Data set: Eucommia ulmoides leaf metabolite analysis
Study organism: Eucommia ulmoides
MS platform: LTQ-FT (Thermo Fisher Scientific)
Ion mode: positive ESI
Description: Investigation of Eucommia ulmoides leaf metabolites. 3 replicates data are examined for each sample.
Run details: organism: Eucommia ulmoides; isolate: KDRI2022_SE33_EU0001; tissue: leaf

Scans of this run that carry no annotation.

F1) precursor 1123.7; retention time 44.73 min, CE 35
m/z 994.6;7, 1065.6;100, 1105.6;25

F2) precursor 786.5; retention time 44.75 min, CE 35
m/z 435.3;83, 475.3;28, 553.7;26, 555.4;37, 588.1;42, 589.4;28, 623.5;83, 624.4;100, 688.6;24, 733.3;25, 749.5;38, 750.5;44, 767.5;78, 768.5;98

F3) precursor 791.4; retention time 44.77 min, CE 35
m/z 465.3;9, 481.3;5, 565.4;14, 579.3;6, 607.4;8, 637.4;13, 663.4;6, 705.4;100, 773.4;13

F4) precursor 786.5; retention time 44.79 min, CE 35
m/z 435.3;100, 449.4;15, 473.3;16, 475.4;14, 553.2;16, 555.5;30, 579.4;18, 588.5;23, 623.4;49, 624.4;61, 750.1;17, 751.1;22, 767.5;33, 768.6;35

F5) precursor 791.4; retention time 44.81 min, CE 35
m/z 465.3;8, 481.3;5, 565.4;13, 579.3;6, 607.3;6, 637.4;11, 663.4;11, 705.4;100, 773.4;12

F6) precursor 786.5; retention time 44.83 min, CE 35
m/z 435.4;100, 449.3;26, 461.1;19, 555.3;44, 571.3;27, 572.4;17, 587.6;18, 623.3;46, 624.4;70, 690.0;18, 734.5;17, 750.8;51, 767.4;42, 768.4;67

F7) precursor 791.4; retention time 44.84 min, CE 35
m/z 465.2;10, 481.3;6, 565.3;14, 567.3;4, 579.4;7, 607.3;7, 637.4;12, 663.3;31, 705.4;100, 773.4;17

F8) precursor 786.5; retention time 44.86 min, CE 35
m/z 435.3;100, 449.4;65, 461.3;57, 473.1;30, 475.3;41, 491.3;44, 542.8;30, 555.4;39, 571.6;26, 589.3;32, 623.5;58, 624.5;36, 767.4;79, 768.5;38

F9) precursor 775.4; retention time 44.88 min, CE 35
m/z 439.3;5, 453.2;11, 465.3;88, 535.4;6, 551.3;100, 663.4;5, 677.4;15

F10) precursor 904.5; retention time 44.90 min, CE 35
m/z 518.7;16, 527.4;22, 545.4;100, 647.3;11, 648.2;10, 689.5;22, 729.5;16, 741.7;16, 843.5;11, 851.6;15, 857.5;15, 868.5;29, 885.5;21, 886.3;15

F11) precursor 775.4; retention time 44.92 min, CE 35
m/z 439.2;4, 453.3;11, 465.2;71, 481.3;5, 535.4;11, 551.3;100, 677.4;15

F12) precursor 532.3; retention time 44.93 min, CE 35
m/z 254.2;24, 278.3;25, 284.3;42, 335.4;27, 344.9;26, 346.4;21, 430.5;36, 448.5;25, 452.4;34, 470.4;39, 472.0;35, 477.2;38, 497.2;26, 514.3;100

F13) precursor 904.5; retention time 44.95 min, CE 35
m/z 527.4;23, 545.4;100, 549.4;9, 552.2;9, 657.4;10, 659.7;17, 671.6;10, 689.1;22, 707.1;10, 724.8;11, 833.8;10, 854.0;9, 885.5;12, 886.4;24

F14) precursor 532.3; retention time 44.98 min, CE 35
m/z 303.1;22, 335.5;17, 336.4;18, 342.2;15, 346.1;21, 351.3;15, 404.4;15, 422.5;37, 426.5;18, 473.1;34, 487.4;18, 490.4;28, 504.3;26, 514.3;100

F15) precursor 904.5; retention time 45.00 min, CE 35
m/z 267.1;13, 335.4;13, 442.4;11, 517.4;16, 545.4;100, 569.2;12, 593.4;20, 635.4;11, 671.4;12, 689.5;16, 851.6;14, 857.1;11, 861.5;14, 886.3;14

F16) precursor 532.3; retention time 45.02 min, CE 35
m/z 275.2;13, 371.5;16, 422.5;13, 440.6;14, 441.3;14, 458.3;17, 472.4;23, 473.2;17, 487.9;22, 496.2;13, 497.3;20, 504.4;35, 514.4;100, 532.1;15

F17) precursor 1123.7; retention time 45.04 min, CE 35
m/z 994.6;7, 1037.6;4, 1065.6;100, 1105.6;25

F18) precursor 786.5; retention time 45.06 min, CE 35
m/z 297.2;30, 461.2;15, 473.2;20, 491.4;100, 505.5;13, 537.3;38, 553.4;15, 555.4;79, 571.3;56, 573.3;13, 623.4;13, 717.4;17, 767.4;20, 768.5;21

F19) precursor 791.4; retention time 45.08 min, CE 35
m/z 465.3;7, 481.2;9, 551.3;11, 663.3;99, 693.4;4, 705.4;100, 773.4;37

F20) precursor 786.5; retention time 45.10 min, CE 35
m/z 297.2;24, 349.3;15, 423.4;14, 461.4;16, 473.3;15, 491.3;89, 537.3;33, 553.3;16, 555.4;100, 571.4;60, 573.4;26, 717.3;14, 733.4;13, 768.3;17

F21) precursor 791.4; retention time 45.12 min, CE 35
m/z 465.3;6, 481.2;10, 551.3;10, 567.2;4, 663.3;82, 693.3;5, 705.4;100, 773.4;33

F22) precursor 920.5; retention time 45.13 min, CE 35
m/z 489.5;14, 519.3;13, 543.3;14, 561.4;100, 627.3;17, 695.5;15, 722.5;14, 723.2;43, 747.5;25, 861.4;18, 866.7;18, 884.9;27, 901.4;15, 902.4;14

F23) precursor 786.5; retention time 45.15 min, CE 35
m/z 297.3;34, 349.2;17, 423.3;13, 461.3;12, 473.2;17, 491.4;100, 503.4;16, 537.5;33, 553.4;15, 555.3;88, 571.4;51, 573.3;14, 717.5;16, 768.4;17

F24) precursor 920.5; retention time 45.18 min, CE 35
m/z 527.3;14, 561.3;100, 627.2;24, 686.3;21, 695.4;13, 704.6;15, 722.7;13, 723.3;37, 747.4;15, 789.6;15, 861.5;15, 884.3;19, 901.4;14, 902.5;19

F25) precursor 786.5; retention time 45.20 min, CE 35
m/z 297.3;27, 423.4;14, 491.3;100, 503.3;17, 537.5;28, 555.4;83, 571.4;58, 573.3;13, 588.4;17, 589.4;14, 623.4;37, 733.5;14, 767.6;18, 768.5;27

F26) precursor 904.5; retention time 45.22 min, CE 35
m/z 468.6;13, 517.4;8, 527.4;40, 545.5;100, 593.4;10, 671.4;9, 689.1;10, 820.5;9, 844.5;10, 851.5;11, 868.3;14, 869.4;11, 885.7;50, 886.6;15

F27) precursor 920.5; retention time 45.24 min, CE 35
m/z 469.3;12, 519.3;16, 561.5;100, 627.3;43, 696.9;19, 697.5;23, 705.5;22, 723.2;46, 747.4;41, 759.4;41, 830.5;13, 834.5;18, 862.5;24, 901.7;32

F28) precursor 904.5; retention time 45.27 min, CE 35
m/z 486.6;12, 519.4;19, 527.5;33, 545.3;100, 593.4;12, 689.4;16, 747.2;14, 753.7;13, 805.5;13, 817.5;13, 851.4;12, 868.8;19, 885.6;30, 886.6;24

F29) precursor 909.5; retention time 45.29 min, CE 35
m/z 469.2;14, 519.3;5, 631.3;100, 681.4;55, 747.4;14

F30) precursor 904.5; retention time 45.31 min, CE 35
m/z 519.2;46, 527.5;50, 545.3;100, 551.4;18, 596.2;20, 627.3;23, 649.9;31, 659.3;22, 689.4;16, 805.6;25, 843.8;18, 868.6;25, 885.5;68, 886.5;43

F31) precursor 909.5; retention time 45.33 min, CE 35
m/z 469.3;13, 519.3;6, 631.3;100, 681.4;57, 747.4;15

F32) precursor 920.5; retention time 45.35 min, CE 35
m/z 543.5;21, 545.4;25, 561.4;65, 627.3;40, 643.3;41, 686.5;17, 697.4;23, 704.4;16, 723.1;35, 747.5;52, 861.6;100, 862.7;27, 875.8;17, 901.6;18

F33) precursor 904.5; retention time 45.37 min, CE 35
m/z 317.1;13, 519.5;80, 527.5;22, 530.5;12, 545.4;88, 627.1;100, 689.4;26, 818.6;16, 844.7;18, 845.7;19, 858.6;20, 884.6;19, 885.5;12, 886.3;46

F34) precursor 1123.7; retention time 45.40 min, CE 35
m/z 994.6;8, 1037.6;4, 1065.6;100, 1095.6;4, 1105.6;26

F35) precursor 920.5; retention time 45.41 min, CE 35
m/z 469.3;42, 489.4;23, 519.4;24, 527.4;44, 545.4;39, 561.4;100, 643.3;45, 747.4;58, 759.4;25, 861.6;70, 862.5;42, 884.7;29, 901.4;25, 902.5;22

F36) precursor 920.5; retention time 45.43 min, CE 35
m/z 469.5;36, 527.3;56, 543.4;43, 545.4;76, 561.5;97, 643.2;47, 695.5;36, 704.3;32, 723.1;83, 747.4;79, 861.5;78, 862.5;100, 884.4;42, 901.6;33

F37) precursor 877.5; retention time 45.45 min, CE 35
m/z 535.3;8, 541.4;12, 551.3;10, 567.3;6, 583.3;8, 623.3;4, 625.4;9, 693.4;7, 711.4;5, 723.4;11, 749.4;15, 779.5;5, 791.4;100, 859.4;19

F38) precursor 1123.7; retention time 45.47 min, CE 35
m/z 994.6;7, 1065.6;100, 1105.7;24

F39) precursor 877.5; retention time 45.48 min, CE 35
m/z 535.3;9, 541.3;13, 551.3;12, 567.3;6, 583.4;11, 625.3;9, 693.4;7, 711.4;5, 723.4;12, 749.4;19, 779.5;5, 791.4;100, 859.4;18

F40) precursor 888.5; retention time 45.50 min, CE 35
m/z 275.3;65, 291.3;50, 349.2;73, 383.2;61, 407.2;29, 503.4;100, 517.4;44, 529.1;34, 559.6;35, 623.3;79, 639.5;50, 641.4;34, 726.4;83, 854.4;59

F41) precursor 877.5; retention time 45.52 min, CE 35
m/z 535.3;10, 541.3;12, 551.3;12, 567.3;6, 583.3;15, 625.4;9, 693.4;7, 711.5;5, 723.5;11, 749.5;34, 779.5;5, 791.4;100, 859.5;23

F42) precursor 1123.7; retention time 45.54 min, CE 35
m/z 994.6;8, 1065.6;100, 1105.6;24

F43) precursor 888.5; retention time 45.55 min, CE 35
m/z 275.2;82, 291.4;38, 349.3;100, 409.4;32, 503.5;71, 517.2;44, 529.3;63, 553.5;42, 559.1;34, 623.5;34, 639.5;39, 726.4;40, 854.5;32, 870.4;38

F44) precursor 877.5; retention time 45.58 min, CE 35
m/z 535.3;7, 541.3;14, 551.3;12, 567.3;7, 583.3;14, 625.4;11, 679.3;4, 693.4;6, 711.5;5, 723.4;12, 749.5;45, 791.4;100, 859.5;23

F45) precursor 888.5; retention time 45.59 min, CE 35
m/z 275.3;100, 291.3;42, 349.2;74, 503.3;58, 517.3;79, 529.0;35, 529.7;48, 558.7;34, 623.3;35, 639.5;41, 657.3;34, 658.5;38, 659.5;50, 760.3;44

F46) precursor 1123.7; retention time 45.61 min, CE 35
m/z 994.6;8, 1037.6;4, 1065.6;100, 1105.6;25

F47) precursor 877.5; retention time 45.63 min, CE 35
m/z 535.3;8, 541.3;16, 551.4;11, 567.4;5, 583.3;10, 623.3;4, 625.3;11, 693.4;8, 711.5;6, 723.5;9, 749.4;39, 791.4;100, 859.4;24

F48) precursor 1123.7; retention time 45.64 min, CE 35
m/z 994.5;8, 1037.7;4, 1065.6;100, 1105.6;26

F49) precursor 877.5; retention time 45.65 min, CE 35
m/z 535.4;8, 541.4;15, 551.3;14, 567.3;6, 583.3;13, 625.3;11, 679.4;4, 693.4;8, 711.4;6, 723.4;11, 749.4;48, 791.4;100, 858.9;5, 859.5;24

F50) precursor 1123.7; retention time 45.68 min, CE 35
m/z 994.6;7, 1065.6;100, 1105.6;24

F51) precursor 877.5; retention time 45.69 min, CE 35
m/z 535.3;8, 541.3;13, 551.3;14, 567.3;8, 583.3;11, 625.3;10, 679.5;7, 693.4;7, 723.4;8, 749.4;82, 760.4;5, 779.5;6, 791.4;100, 859.5;32

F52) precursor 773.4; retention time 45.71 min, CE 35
m/z 465.3;100, 481.2;45, 533.3;33, 549.3;86, 611.4;4, 705.4;4

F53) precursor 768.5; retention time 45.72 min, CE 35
m/z 540.0;12, 553.5;12, 571.4;100, 589.3;24, 605.5;13, 635.2;10, 655.4;24, 715.4;19, 721.5;13, 732.5;13, 733.3;52, 749.4;27, 750.4;22, 751.3;11

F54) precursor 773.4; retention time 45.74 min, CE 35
m/z 465.3;96, 481.2;31, 533.3;20, 549.3;100, 611.3;4

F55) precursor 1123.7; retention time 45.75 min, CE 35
m/z 994.6;8, 1065.6;100, 1105.7;24

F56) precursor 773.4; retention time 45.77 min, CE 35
m/z 465.3;83, 481.2;25, 533.3;15, 549.3;100

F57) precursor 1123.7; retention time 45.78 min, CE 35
m/z 994.6;8, 1065.6;100, 1105.7;24

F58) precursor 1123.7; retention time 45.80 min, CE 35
m/z 994.6;7, 1037.6;4, 1065.6;100, 1105.7;25

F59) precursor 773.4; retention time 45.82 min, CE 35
m/z 465.2;82, 481.3;20, 533.3;12, 549.3;100

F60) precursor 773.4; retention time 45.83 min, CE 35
m/z 465.2;77, 481.3;20, 533.3;12, 549.3;100
